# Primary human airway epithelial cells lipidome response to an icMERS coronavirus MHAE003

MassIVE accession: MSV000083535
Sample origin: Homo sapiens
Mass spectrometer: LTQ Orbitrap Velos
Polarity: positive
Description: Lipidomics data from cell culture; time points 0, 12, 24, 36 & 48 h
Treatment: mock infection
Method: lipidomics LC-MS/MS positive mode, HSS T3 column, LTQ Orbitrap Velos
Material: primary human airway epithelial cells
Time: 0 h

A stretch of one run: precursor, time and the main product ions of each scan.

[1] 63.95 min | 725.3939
335.316(4)
340.002(27)
351.342(100)
361.283(4)
364.335(13)
365.374(3)
386.188(3)
390.349(9)
391.367(4)
463.511(5)
496.674(3)
522.730(3)
578.771(18)
579.770(7)
583.718(3)
594.701(22)
608.801(6)
613.657(6)
627.645(9)
650.821(3)
651.635(5)
665.036(4)
666.667(12)
667.741(4)
668.647(8)
669.592(81)
670.501(3)
678.896(3)
681.666(30)
682.607(15)
688.793(3)
689.717(5)
690.777(3)
706.735(44)
707.718(67)
708.450(51)

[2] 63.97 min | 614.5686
118.122(6)
264.267(3)
292.298(3)
356.353(2)
357.355(4)
385.388(3)
496.544(19)
497.547(100)
502.354(3)
551.593(2)
557.413(3)
558.413(24)
595.625(2)

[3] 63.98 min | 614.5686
264.282(3)
274.256(3)
292.310(8)
313.228(24)
341.326(26)
356.424(5)
357.373(8)
358.296(5)
386.424(3)
395.336(2)
483.719(4)
496.651(100)
498.587(9)
525.685(2)
539.658(3)
550.797(4)
551.727(23)
557.576(19)
558.504(98)
559.407(2)
579.677(45)
595.747(56)
596.712(44)
597.632(18)

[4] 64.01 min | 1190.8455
337.177(11)
419.059(11)
496.819(16)
550.639(11)
551.730(11)
567.677(16)
579.716(26)
581.770(13)
588.354(23)
597.721(9)
601.680(12)
603.777(15)
613.556(21)
615.404(11)
630.608(20)
656.768(18)
661.816(12)
673.884(26)
684.672(18)
685.666(22)
686.669(37)
694.979(13)
703.905(20)
704.841(22)
826.696(16)
898.288(16)
932.307(11)
956.688(12)
993.969(17)
1027.963(14)
1029.038(25)
1078.045(40)
1079.111(100)
1131.188(27)
1159.068(15)
1173.130(82)

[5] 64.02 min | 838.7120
146.981(17)
184.073(95)
185.077(2)
207.997(6)
616.627(3)
654.612(10)
655.617(26)
656.621(100)
774.530(2)
779.609(8)
780.612(52)

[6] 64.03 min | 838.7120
184.054(4)
656.758(3)
659.776(3)
779.716(15)
780.774(100)
792.667(2)
821.879(15)

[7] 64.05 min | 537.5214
123.024(9)
137.165(9)
141.102(19)
151.197(6)
155.076(18)
169.171(13)
179.192(4)
207.255(3)
225.252(37)
239.260(20)
243.255(4)
267.279(20)
281.233(100)
282.134(17)
284.345(19)
285.346(9)
286.340(3)
297.338(37)
313.352(4)
477.749(7)
478.723(7)
479.549(7)
480.982(4)
490.767(3)
491.684(3)
492.746(4)
493.787(4)
495.699(6)
500.612(4)
504.173(27)
508.052(3)
508.703(21)
509.737(52)
520.289(88)

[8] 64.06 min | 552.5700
296.364(10)
496.424(17)
517.626(6)
533.754(8)
534.706(100)
535.655(26)

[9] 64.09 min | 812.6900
184.026(34)
207.972(7)
390.299(31)
391.298(44)
392.390(20)
394.445(2)
418.402(4)
419.352(3)
421.480(6)
422.456(19)
423.423(17)
524.452(2)
545.357(15)
546.485(2)
605.687(12)
627.689(8)
630.770(3)
632.775(30)
645.818(3)
650.896(5)
671.736(18)
700.596(6)
714.703(3)
725.720(14)
731.849(3)
753.056(5)
753.778(11)
754.990(5)
756.678(32)
777.919(2)
794.754(100)
795.712(6)

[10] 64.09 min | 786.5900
184.020(100)
364.231(9)
365.323(8)
366.275(4)
390.281(17)
391.300(23)
392.336(35)
393.332(34)
394.424(27)
395.380(12)
396.448(6)
397.414(3)
421.391(4)
422.437(6)
423.406(3)
447.489(2)
522.530(3)
601.649(2)
644.775(2)
645.712(74)
726.851(2)
728.003(2)
728.777(2)
767.791(13)
768.750(25)

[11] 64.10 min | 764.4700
184.168(17)
281.089(18)
282.151(19)
283.046(56)
284.075(25)
285.050(23)
286.065(10)
322.085(23)
323.054(8)
343.153(9)
344.096(7)
345.031(8)
357.180(6)
359.196(10)
389.469(23)
390.460(49)
408.466(100)
431.174(19)
432.107(16)
433.237(25)
434.277(14)
435.169(14)
504.329(7)
505.180(21)
506.133(27)
507.154(70)
508.230(37)
509.165(40)
579.529(14)
640.789(22)
665.683(6)
706.828(5)
708.767(6)
745.766(15)
746.939(46)
747.683(38)

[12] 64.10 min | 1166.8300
255.197(12)
284.221(8)
309.290(13)
488.534(7)
491.357(17)
515.370(9)
525.709(7)
534.448(7)
536.460(14)
554.374(13)
557.520(9)
563.598(10)
564.530(38)
565.611(11)
579.516(28)
580.270(24)
582.602(8)
584.555(15)
588.966(15)
590.639(16)
592.468(11)
606.610(12)
678.818(8)
680.796(11)
726.776(22)
785.649(7)
804.739(14)
824.915(13)
841.807(9)
869.206(8)
873.017(12)
1004.919(11)
1055.175(28)
1093.229(11)
1148.142(16)
1149.210(100)

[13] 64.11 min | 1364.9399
327.185(17)
384.340(17)
477.674(17)
487.592(16)
495.408(17)
523.676(28)
691.953(36)
752.688(14)
756.706(18)
762.578(15)
766.873(15)
787.554(19)
789.651(26)
804.655(25)
808.678(13)
818.693(42)
820.724(13)
844.707(23)
855.296(29)
870.371(21)
1025.660(22)
1038.204(13)
1127.063(41)
1133.545(14)
1159.283(14)
1160.956(17)
1191.379(12)
1218.396(16)
1278.059(13)
1285.387(31)
1291.004(17)
1305.329(16)
1306.532(12)
1318.957(31)
1346.452(22)
1347.452(100)

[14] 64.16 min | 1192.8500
417.890(15)
510.584(15)
548.486(12)
552.683(34)
561.729(21)
564.601(16)
576.765(13)
585.389(12)
588.770(17)
590.532(21)
597.823(14)
615.336(29)
618.657(26)
632.556(20)
641.794(36)
676.865(24)
735.721(18)
828.977(11)
862.291(29)
913.718(13)
917.046(15)
926.884(12)
938.969(16)
946.792(16)
956.882(11)
1030.914(44)
1052.313(16)
1081.094(24)
1106.880(17)
1119.167(24)
1135.124(13)
1137.041(14)
1151.318(11)
1157.383(15)
1175.235(100)
1176.137(18)

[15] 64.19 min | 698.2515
149.044(64)
167.055(29)
207.032(2)
209.011(4)
221.084(100)
225.042(98)
227.021(6)
239.094(73)
281.050(29)
285.009(3)
295.102(47)
299.061(59)
313.113(9)
355.069(12)
359.027(3)
369.121(20)

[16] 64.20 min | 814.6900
184.044(100)
184.910(7)
550.518(2)
629.653(30)
673.703(15)
796.897(36)

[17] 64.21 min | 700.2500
95.086(5)
109.101(5)
123.117(4)
139.112(3)
149.044(71)
150.042(6)
151.041(12)
167.055(28)
168.055(4)
169.052(4)
221.084(100)
222.084(20)
223.080(24)
225.042(89)
226.043(22)
227.038(26)
239.094(56)
240.095(18)
241.091(22)
281.050(21)
282.052(8)
283.048(10)
295.102(24)
296.103(13)
297.100(22)
299.061(43)
300.061(14)
301.058(29)
313.112(6)
314.113(3)
315.108(5)
355.068(6)
357.067(8)
369.120(11)
370.122(4)
371.118(12)

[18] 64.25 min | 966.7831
282.308(100)
308.357(53)
389.349(3)
390.350(3)
406.438(5)
469.691(7)
496.711(3)
497.869(10)
498.696(4)
530.631(2)
561.692(7)
578.766(4)
587.709(6)
596.869(13)
597.841(8)
601.656(3)
615.680(3)
624.919(3)
628.703(3)
660.772(3)
685.291(2)
700.751(3)
772.824(3)
793.920(3)
812.878(3)
816.884(2)
825.962(4)
853.888(11)
854.944(13)
904.149(3)
906.909(8)
908.985(3)
931.033(3)
948.244(11)
949.201(15)
950.119(3)

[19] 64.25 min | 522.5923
266.284(26)
268.299(100)
270.315(26)
294.315(84)
504.552(64)

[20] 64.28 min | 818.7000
184.061(100)
185.066(39)
186.080(23)
187.017(2)
563.127(3)
632.974(4)
633.691(44)
663.688(3)
800.227(5)
800.874(51)
801.827(3)

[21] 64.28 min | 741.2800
266.322(13)
358.445(5)
379.346(5)
418.475(5)
439.369(9)
477.508(6)
480.692(5)
517.617(6)
555.809(5)
599.765(10)
600.761(14)
609.881(13)
610.777(7)
613.820(6)
614.772(7)
615.670(7)
624.851(10)
627.523(6)
638.766(5)
642.867(5)
678.797(8)
680.982(6)
681.846(9)
682.856(16)
683.826(20)
684.630(15)
685.587(19)
696.770(6)
697.781(8)
698.842(8)
704.965(9)
722.978(79)
723.872(100)
724.844(20)
726.901(6)
729.773(10)

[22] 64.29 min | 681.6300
264.268(11)
265.270(8)
266.254(3)
282.279(20)
283.282(12)
300.289(20)
301.292(13)
318.300(11)
319.303(5)
364.365(2)
645.635(13)
663.646(100)

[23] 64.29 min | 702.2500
207.043(5)
208.033(4)
209.028(8)
221.078(22)
222.105(15)
223.106(26)
224.099(6)
225.120(4)
281.240(3)
282.213(3)
283.102(6)
284.137(3)
295.130(14)
296.174(14)
297.140(28)
298.195(11)
299.171(7)
339.319(28)
364.332(100)
369.207(10)
370.228(11)
371.190(38)
372.173(20)
373.193(20)
390.362(7)
392.397(3)
445.231(6)
446.181(4)
447.262(8)
519.419(3)
520.346(4)
641.729(3)
643.863(5)
669.642(3)
683.867(27)
685.039(91)

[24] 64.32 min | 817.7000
184.031(100)
184.989(28)
186.043(9)
632.763(11)
799.207(3)
799.846(31)

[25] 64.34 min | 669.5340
445.285(4)
463.369(4)
501.348(28)
524.539(3)
538.554(3)
557.410(100)
613.473(50)
669.536(12)

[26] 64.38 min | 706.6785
97.101(3)
98.096(3)
123.117(4)
124.999(3)
127.087(3)
184.073(100)
185.076(15)
296.328(3)
316.162(2)
373.443(2)
595.422(3)
649.594(2)
651.499(4)

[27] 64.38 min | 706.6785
171.157(7)
184.066(56)
185.115(12)
352.381(8)
394.466(9)
497.294(8)
520.684(6)
521.704(22)
522.742(8)
534.595(12)
535.746(14)
536.832(9)
579.593(6)
580.527(9)
581.493(11)
591.567(8)
593.818(7)
603.850(6)
609.712(14)
631.832(25)
646.774(6)
647.886(17)
648.942(12)
649.755(52)
650.753(12)
651.576(44)
652.188(6)
659.962(14)
660.890(8)
661.699(19)
671.815(7)
675.859(6)
688.777(57)
689.767(100)
690.739(36)
698.076(6)

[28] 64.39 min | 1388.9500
408.676(20)
522.747(38)
602.977(83)
645.632(16)
676.916(23)
732.368(7)
786.668(17)
789.759(31)
790.723(58)
825.747(56)
840.726(16)
911.518(58)
1024.992(50)
1037.275(49)
1049.435(26)
1063.062(32)
1089.871(21)
1121.062(29)
1132.883(60)
1148.978(40)
1187.036(94)
1274.328(11)
1281.319(31)
1313.690(46)
1356.964(39)
1358.263(61)
1370.186(39)
1371.535(100)
1372.492(49)

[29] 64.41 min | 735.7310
184.125(45)
185.077(7)
185.868(3)
464.703(2)
523.622(4)
524.631(3)
534.459(3)
549.748(4)
550.778(3)
594.810(13)
606.806(4)
608.472(3)
620.886(3)
630.714(58)
631.642(3)
635.608(2)
648.756(100)
649.646(4)
658.906(3)
674.247(3)
675.808(5)
676.743(5)
677.906(10)
678.788(7)
679.722(14)
680.657(4)
688.921(5)
698.801(3)
699.894(3)
700.892(6)
702.981(2)
703.822(4)
706.979(3)
716.825(21)
717.906(54)
718.879(23)

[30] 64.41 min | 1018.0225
106.901(6)
158.034(6)
166.161(6)
181.087(6)
268.293(6)
313.890(5)
415.265(7)
417.286(11)
480.109(6)
496.544(81)
522.559(100)
531.808(6)
622.740(6)
632.968(6)
708.152(6)
887.914(6)
916.260(5)

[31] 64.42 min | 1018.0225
309.325(2)
389.442(4)
404.421(5)
415.437(6)
417.414(7)
431.424(2)
459.433(3)
496.651(81)
511.045(3)
522.627(100)
523.414(4)
578.821(3)
601.591(4)
603.708(3)
604.489(2)
709.728(3)
751.898(2)
777.904(3)
791.809(3)
877.566(3)
886.027(2)
895.838(3)
931.943(2)
958.158(4)
960.154(3)
982.239(3)
982.908(3)
986.005(3)
1000.103(10)

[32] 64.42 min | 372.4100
195.036(1)
196.038(1)
282.315(5)
283.318(17)
284.322(32)
285.330(6)
286.337(2)
300.324(1)
301.329(14)
302.332(25)
328.384(1)
353.393(1)
372.410(100)

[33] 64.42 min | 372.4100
282.295(15)
283.347(55)
284.349(100)
285.351(55)
301.351(29)
302.356(41)

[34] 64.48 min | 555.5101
145.027(6)
158.053(4)
173.077(29)
201.095(100)
202.198(2)
217.122(4)
219.111(9)
243.141(5)
261.090(2)
499.584(3)
526.707(2)
536.659(5)
537.599(15)
538.608(6)

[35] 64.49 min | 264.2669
82.113(73)
83.080(11)
93.042(5)
95.129(28)
96.108(6)
114.154(3)
125.083(6)
126.121(3)
132.129(59)
133.065(100)
137.134(23)
141.114(4)
143.098(6)
150.088(13)
152.129(7)
163.196(5)
178.121(9)
179.059(3)
180.188(14)
181.132(11)
189.104(4)
194.177(16)
204.159(56)
205.212(15)
206.208(17)
207.214(24)
208.194(22)
219.182(17)
221.242(12)
222.224(11)
228.199(11)
234.187(11)
235.280(10)
236.145(5)
245.239(57)
247.308(34)

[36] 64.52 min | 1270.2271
468.306(11)
487.702(31)
524.389(8)
533.507(4)
579.711(22)
588.714(23)
594.777(8)
600.372(30)
607.852(24)
610.373(12)
616.847(20)
643.547(13)
665.701(30)
670.652(58)
681.819(27)
683.640(24)
684.446(21)
686.022(16)
709.441(14)
712.460(9)
727.479(8)
895.066(46)
989.009(8)
1098.382(25)
1108.990(39)
1124.957(8)
1141.022(27)
1159.156(29)
1169.075(14)
1173.512(43)
1174.332(21)
1185.118(12)
1210.320(14)
1211.267(6)
1238.830(14)
1253.193(100)

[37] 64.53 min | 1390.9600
457.192(41)
547.754(77)
549.484(20)
567.485(45)
704.970(24)
730.491(34)
749.758(21)
805.615(30)
806.494(20)
813.319(27)
816.678(44)
817.608(29)
825.462(55)
843.482(60)
844.643(100)
853.323(52)
865.955(31)
926.901(26)
1026.062(34)
1027.064(57)
1047.021(35)
1106.994(37)
1137.029(70)
1157.248(22)
1186.983(48)
1188.251(23)
1189.072(36)
1208.406(41)
1220.177(23)
1267.334(20)
1272.929(34)
1332.519(77)
1348.423(44)
1355.923(41)
1372.486(80)
1373.538(56)

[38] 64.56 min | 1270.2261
409.241(21)
459.391(11)
527.482(10)
534.629(26)
544.799(23)
577.587(18)
611.696(24)
612.805(45)
632.838(17)
649.133(14)
652.598(17)
657.665(39)
661.765(21)
665.460(18)
667.464(12)
682.622(14)
699.640(21)
710.100(20)
728.740(15)
761.002(18)
849.372(14)
920.114(26)
927.104(22)
929.809(33)
959.266(42)
971.952(16)
988.066(38)
989.014(12)
1068.111(35)
1158.132(54)
1183.467(11)
1210.325(27)
1212.814(50)
1238.212(19)
1252.288(100)
1253.290(42)

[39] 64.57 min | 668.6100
214.215(8)
228.231(16)
242.247(15)
256.262(11)
270.277(15)
282.279(7)
284.294(6)
296.329(11)
311.293(7)
324.361(98)
327.348(32)
340.356(8)
352.392(15)
366.370(7)
384.382(13)
450.503(9)
464.518(18)
466.497(5)
468.476(10)
478.533(19)
480.512(6)
482.492(7)
492.549(23)
494.529(6)
496.507(45)
506.564(14)
510.523(85)
520.577(8)
522.565(6)
524.538(87)
538.554(85)
552.569(89)
566.586(64)
580.600(33)
612.459(11)
650.682(100)

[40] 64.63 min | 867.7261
184.043(100)
184.851(4)
419.392(3)
496.657(20)
498.714(6)
597.731(3)
613.639(2)
660.842(3)
682.834(3)
683.871(2)
684.780(4)
726.892(11)
727.758(3)
728.831(3)
754.920(6)
755.884(5)
780.624(3)
806.856(4)
807.781(56)
808.758(73)
809.883(5)
811.583(3)
837.632(2)
848.997(6)
849.863(47)
850.799(3)
